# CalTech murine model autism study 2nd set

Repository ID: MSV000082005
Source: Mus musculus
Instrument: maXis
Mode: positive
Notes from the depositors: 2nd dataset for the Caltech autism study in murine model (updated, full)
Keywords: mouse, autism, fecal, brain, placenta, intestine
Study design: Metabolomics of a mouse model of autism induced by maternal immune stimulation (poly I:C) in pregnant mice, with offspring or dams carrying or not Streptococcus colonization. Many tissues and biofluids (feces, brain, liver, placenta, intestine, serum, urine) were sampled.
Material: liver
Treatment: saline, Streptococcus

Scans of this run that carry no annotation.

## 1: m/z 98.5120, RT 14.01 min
peakList:
  82.996: 2
  86.007: 2
  87.004: 74
  88.003: 2
  90.947: 3
  90.990: 3
  95.011: 2
  96.010: 100
  97.005: 5

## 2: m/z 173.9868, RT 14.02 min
peakList:
  85.063: 8
  90.904: 8
  100.969: 8
  104.010: 8
  113.968: 10
  116.965: 8
  122.020: 17
  125.965: 9
  130.998: 7
  131.925: 9
  136.983: 10
  137.056: 9
  140.950: 9
  147.031: 9
  149.005: 8
  149.942: 44
  150.014: 100
  151.028: 11
  151.984: 10
  164.978: 17
  165.005: 9
  167.950: 9

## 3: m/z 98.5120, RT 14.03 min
peakList:
  77.998: 7
  86.006: 2
  87.004: 100
  88.008: 3
  90.946: 7
  95.029: 2
  96.010: 52
  96.078: 2
  96.107: 2
  96.123: 3

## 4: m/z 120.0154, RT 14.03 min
peakList:
  75.009: 10
  92.014: 6
  93.022: 14
  93.965: 4
  98.002: 8
  105.010: 9
  107.004: 6
  108.015: 15
  111.005: 12
  111.970: 6
  113.964: 11
  116.012: 7
  116.964: 18
  120.015: 100

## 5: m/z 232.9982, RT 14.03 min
peakList:
  115.954: 12
  133.973: 7
  144.962: 10
  148.991: 29
  151.980: 11
  161.958: 10
  162.970: 15
  162.984: 16
  164.987: 54
  174.986: 12
  178.030: 13
  184.903: 7
  191.954: 17
  191.968: 16
  192.981: 100
  193.987: 11
  196.973: 7
  204.942: 7
  207.009: 7
  208.971: 17
  209.982: 29
  211.944: 17

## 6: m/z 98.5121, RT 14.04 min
peakList:
  77.997: 5
  86.006: 13
  87.005: 100
  87.081: 8
  88.022: 5
  90.949: 13
  96.009: 94
  97.011: 5

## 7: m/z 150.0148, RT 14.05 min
peakList:
  105.037: 11
  107.931: 19
  108.961: 21
  110.011: 19
  111.044: 18
  122.022: 31
  126.971: 100
  126.998: 20
  128.018: 21
  128.964: 23
  131.930: 56
  132.009: 21
  133.965: 42
  140.950: 24
  141.966: 13
  144.985: 52
  146.976: 43
  150.017: 58

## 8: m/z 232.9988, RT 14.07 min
peakList:
  102.948: 9
  115.957: 12
  135.865: 8
  135.943: 9
  145.965: 23
  148.993: 23
  151.979: 16
  161.953: 8
  162.972: 34
  163.976: 15
  164.984: 67
  170.919: 9
  174.976: 8
  179.976: 15
  190.979: 16
  191.936: 10
  191.971: 28
  192.978: 100
  202.973: 9
  208.973: 25
  209.980: 57
  210.982: 9

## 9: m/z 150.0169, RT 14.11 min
peakList:
  104.011: 24
  105.032: 21
  113.960: 17
  120.015: 22
  121.943: 16
  122.019: 68
  126.974: 18
  128.019: 18
  131.032: 10
  131.978: 46
  132.002: 11
  132.101: 21
  132.963: 19
  136.993: 17
  138.027: 18
  139.983: 20
  140.953: 62
  144.957: 21
  147.032: 19
  150.013: 100

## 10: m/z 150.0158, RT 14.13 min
peakList:
  83.931: 26
  88.967: 11
  90.945: 11
  99.000: 12
  99.043: 12
  108.043: 7
  113.959: 12
  121.064: 8
  122.019: 10
  123.053: 19
  131.006: 12
  131.079: 12
  131.966: 12
  132.002: 9
  132.101: 28
  133.092: 13
  134.974: 11
  136.998: 12
  140.952: 34
  142.962: 8
  147.001: 18
  150.015: 100

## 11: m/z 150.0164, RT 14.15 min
peakList:
  104.039: 39
  107.946: 24
  108.957: 18
  110.014: 26
  121.976: 40
  122.968: 26
  126.001: 42
  131.089: 21
  131.929: 33
  131.973: 19
  132.041: 18
  132.104: 48
  138.025: 33
  140.944: 40
  144.979: 40
  146.976: 24
  150.018: 100

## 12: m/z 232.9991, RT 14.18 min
peakList:
  118.980: 6
  121.099: 6
  134.974: 10
  144.960: 10
  145.964: 14
  148.955: 7
  148.991: 21
  162.967: 20
  164.953: 6
  164.987: 49
  175.994: 8
  178.967: 7
  188.927: 7
  190.982: 8
  191.976: 11
  192.979: 100
  208.949: 10
  208.974: 32
  209.981: 37
  211.947: 11
  212.952: 7
  215.028: 7

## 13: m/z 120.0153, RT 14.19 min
peakList:
  90.947: 4
  93.020: 9
  94.027: 9
  102.969: 8
  107.006: 9
  108.009: 19
  110.013: 16
  110.904: 8
  111.009: 25
  120.015: 100

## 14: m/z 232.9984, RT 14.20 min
peakList:
  113.965: 13
  116.963: 14
  128.962: 11
  132.976: 9
  133.963: 11
  134.974: 15
  145.967: 14
  148.991: 45
  149.962: 11
  154.967: 10
  162.964: 24
  162.995: 12
  163.980: 13
  164.986: 36
  187.998: 12
  188.930: 11
  190.963: 23
  190.985: 17
  191.973: 98
  192.982: 100
  208.974: 48
  209.982: 34

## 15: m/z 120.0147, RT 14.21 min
peakList:
  74.953: 6
  88.968: 9
  90.982: 6
  100.941: 6
  100.969: 6
  102.009: 8
  105.043: 5
  106.009: 10
  107.007: 11
  111.007: 22
  114.970: 5
  120.016: 100

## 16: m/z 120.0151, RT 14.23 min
peakList:
  91.948: 4
  93.024: 6
  97.010: 7
  98.000: 10
  101.009: 8
  104.987: 6
  107.004: 5
  108.005: 7
  110.956: 4
  111.008: 24
  116.963: 5
  120.015: 100

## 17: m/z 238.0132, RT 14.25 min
peakList:
  90.947: 17
  108.959: 16
  118.942: 12
  134.994: 10
  164.984: 100
  165.993: 22
  177.007: 14
  177.993: 11
  179.001: 11
  182.917: 11
  189.931: 11
  189.993: 18
  191.003: 29
  192.997: 10
  195.022: 12
  196.968: 17
  207.998: 16
  213.860: 14
  213.926: 19
  213.975: 11
  234.988: 25
  238.014: 34

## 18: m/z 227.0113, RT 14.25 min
peakList:
  113.960: 35
  119.971: 20
  122.907: 16
  128.954: 16
  129.946: 14
  132.981: 12
  136.954: 21
  145.065: 12
  159.968: 27
  161.949: 16
  161.971: 18
  163.939: 27
  175.038: 19
  181.951: 55
  184.949: 24
  184.982: 46
  186.958: 100
  187.944: 15
  204.964: 64
  204.999: 14
  208.931: 12
  209.059: 26

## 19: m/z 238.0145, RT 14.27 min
peakList:
  133.104: 10
  146.927: 9
  160.978: 11
  162.989: 15
  163.946: 11
  163.975: 17
  164.986: 100
  170.979: 8
  177.992: 48
  180.105: 11
  187.000: 8
  190.997: 17
  195.015: 24
  196.024: 9
  208.006: 16
  209.935: 8
  213.924: 21
  215.952: 9
  217.036: 10
  231.935: 18
  234.993: 19
  238.012: 42

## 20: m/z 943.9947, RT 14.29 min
peakList:
  378.845: 6
  554.689: 9
  568.082: 7
  578.426: 7
  606.670: 6
  639.734: 11
  658.691: 6
  659.852: 8
  663.336: 7
  698.291: 6
  728.320: 7
  729.344: 12
  741.195: 6
  748.104: 9
  756.113: 12
  782.574: 6
  788.258: 6
  799.734: 5
  811.058: 7
  846.115: 6
  868.809: 7
  943.995: 100

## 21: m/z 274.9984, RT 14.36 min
peakList:
  112.972: 13
  142.960: 10
  147.983: 10
  149.011: 16
  168.984: 13
  177.886: 11
  178.935: 10
  179.004: 11
  181.947: 24
  182.950: 100
  183.946: 9
  190.995: 12
  191.946: 9
  206.995: 11
  210.975: 10
  216.976: 13
  218.958: 11
  231.942: 11
  237.014: 9
  238.013: 12
  239.021: 22
  244.931: 10

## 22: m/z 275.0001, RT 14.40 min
peakList:
  85.103: 11
  112.030: 15
  138.927: 21
  147.014: 16
  149.009: 10
  153.004: 11
  162.982: 11
  164.963: 12
  164.986: 31
  180.959: 13
  182.952: 100
  184.066: 10
  184.953: 44
  200.962: 47
  201.947: 11
  206.193: 11
  209.000: 15
  215.898: 11
  216.987: 11
  225.997: 18
  230.030: 10
  232.976: 12

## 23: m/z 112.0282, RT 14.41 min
peakList:
  75.014: 9
  84.015: 10
  90.017: 5
  93.021: 15
  97.007: 5
  97.021: 5
  99.014: 12
  100.943: 5
  102.952: 5
  103.022: 5
  107.012: 10
  112.028: 100

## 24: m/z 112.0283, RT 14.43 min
peakList:
  75.010: 5
  88.004: 8
  90.014: 19
  90.948: 18
  93.003: 13
  93.022: 27
  96.010: 8
  97.008: 12
  99.015: 10
  107.016: 8
  112.028: 100

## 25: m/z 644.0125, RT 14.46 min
peakList:
  198.857: 9
  299.886: 8
  304.920: 10
  317.830: 8
  337.889: 13
  365.407: 16
  395.826: 10
  423.271: 12
  440.238: 9
  446.322: 8
  453.907: 8
  457.916: 10
  478.330: 8
  491.298: 15
  502.905: 12
  518.473: 9
  520.434: 11
  552.890: 8
  555.153: 8
  572.344: 10
  596.187: 11
  644.016: 100

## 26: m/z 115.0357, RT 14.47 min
peakList:
  90.947: 11
  104.015: 10
  104.947: 4
  109.958: 6
  112.018: 10
  115.037: 100

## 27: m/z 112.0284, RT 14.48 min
peakList:
  81.010: 14
  84.011: 13
  90.947: 10
  91.029: 20
  93.017: 13
  98.004: 14
  99.019: 25
  100.029: 16
  101.006: 9
  105.012: 9
  106.016: 13
  106.028: 16
  112.029: 100

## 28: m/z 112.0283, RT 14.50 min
peakList:
  75.009: 13
  84.013: 9
  85.893: 6
  90.015: 6
  93.020: 10
  97.009: 5
  98.011: 5
  106.028: 7
  109.018: 6
  112.028: 100

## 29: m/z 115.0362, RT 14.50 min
peakList:
  90.949: 13
  100.012: 12
  100.947: 9
  105.032: 9
  108.956: 7
  112.018: 14
  115.036: 100

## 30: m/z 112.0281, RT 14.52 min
peakList:
  88.011: 6
  88.024: 11
  89.945: 6
  91.025: 5
  93.018: 21
  95.048: 6
  97.012: 6
  97.022: 6
  99.023: 14
  100.011: 7
  106.010: 10
  107.003: 8
  112.028: 100
